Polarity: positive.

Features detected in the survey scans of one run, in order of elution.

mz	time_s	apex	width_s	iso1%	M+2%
646.637	924	2.3e1	4	-	-
525.536	924	1.2e1	4	-	-
649.641	924	1.2e1	7	-	-
468.449	924	1.1e1	3	-	-
513.538	924	8.2e0	4	-	-
682.687	924	8.1e0	4	-	-
550.537	924	3.0e1	11	-	-
496.496	924	1.9e1	5	-	-
101.012	925	2.6e1	17	-	-
534.510	925	2.6e1	12	-	-
314.279	925	1.3e1	5	-	-
541.562	925	1.2e1	8	-	-
586.515	925	1.0e1	5	-	-
507.473	925	6.4e0	7	-	-
508.265	925	2.0e1	3	-	-
715.208	925	1.9e1	7	-	-
621.616	925	1.5e1	5	-	-
532.491	925	1.5e1	6	-	-
524.531	926	3.6e1	3	-	-
146.984	926	2.6e1	9	-	-
453.797	926	2.3e1	7	-	-
241.893	926	2.2e1	13	-	-
615.558	926	1.1e1	5	-	-
518.489	926	1.1e1	3	-	-
339.365	926	8.1e0	5	-	-
456.476	926	6.1e0	4	-	-
286.915	926	2.0e1	9	-	-
605.582	926	1.9e1	3	-	-
678.699	926	1.5e1	5	-	-
928.220	926	1.1e1	4	-	-
484.491	927	1.7e1	3	-	-
504.471	927	1.1e1	4	-	-
149.021	927	1.0e1	6	-	-
341.916	927	8.1e0	7	-	-
111.419	927	7.1e0	4	-	-
586.530	927	1.7e1	4	-	-
665.699	927	1.6e1	4	-	-
565.552	927	1.3e1	3	-	-
113.517	927	1.0e1	5	-	-
113.964	927	8.5e0	5	-	-
643.596	927	7.1e0	4	-	-
638.663	928	2.9e1	6	-	-
244.887	928	2.0e1	5	-	-
103.961	928	2.0e1	14	-	-
182.195	928	1.4e1	4	-	-
575.413	928	6.1e0	5	-	-
606.603	928	3.5e1	5	-	-
574.536	928	2.5e1	6	-	-
579.564	928	2.3e1	7	-	-
632.616	928	1.9e1	5	-	-
498.522	928	1.9e1	5	-	-
668.624	928	1.6e1	4	-	-
696.648	928	8.2e0	5	-	-
124.091	928	7.1e0	4	-	-
552.564	929	3.2e1	5	-	-
582.599	929	2.8e1	6	-	-
302.902	929	1.5e1	3	-	-
105.960	929	1.4e1	7	-	-
102.508	929	9.1e0	7	-	-
578.574	929	3.3e1	4	-	-
618.601	929	2.7e1	8	-	-
593.600	929	2.3e1	3	-	-
588.551	929	2.2e1	4	-	-
591.569	929	2.1e1	8	-	-
581.585	929	1.9e1	12	-	-
110.023	929	1.9e1	24	-	-
549.532	929	1.8e1	6	-	-
516.456	929	1.2e1	4	-	-
413.277	929	1.1e1	4	-	-
100.959	930	1.5e1	6	-	-
686.680	930	1.2e1	5	-	-
480.455	930	1.2e1	5	-	-
573.499	930	9.1e0	4	-	-
685.646	930	8.1e0	6	-	-
468.474	930	8.1e0	3	-	-
526.542	931	3.0e1	6	-	-
114.020	931	2.4e1	4	-	-
553.559	931	2.0e1	10	-	-
453.782	931	1.9e1	4	-	-
597.623	931	1.2e1	4	-	-
538.542	932	3.7e1	14	-	-
563.553	932	1.7e1	8	-	-
101.971	932	9.5e0	7	-	-
109.522	932	9.1e0	7	-	-
608.628	932	3.3e1	6	-	-
715.703	932	7.1e0	6	-	-
592.590	933	3.8e1	7	-	-
522.515	933	3.7e1	8	-	-
927.232	933	1.3e1	6	-	-
509.503	933	1.0e1	4	-	-
582.605	933	2.8e1	8	-	-
540.563	933	2.7e1	6	-	-
537.511	933	2.2e1	2	-	-
113.969	933	1.1e1	6	-	-
619.601	934	2.4e1	3	-	-
715.209	934	1.8e1	5	-	-
256.926	934	1.2e1	5	-	-
136.024	934	1.1e1	3	-	-
215.126	934	9.1e0	4	-	-
399.314	934	6.1e0	5	-	-
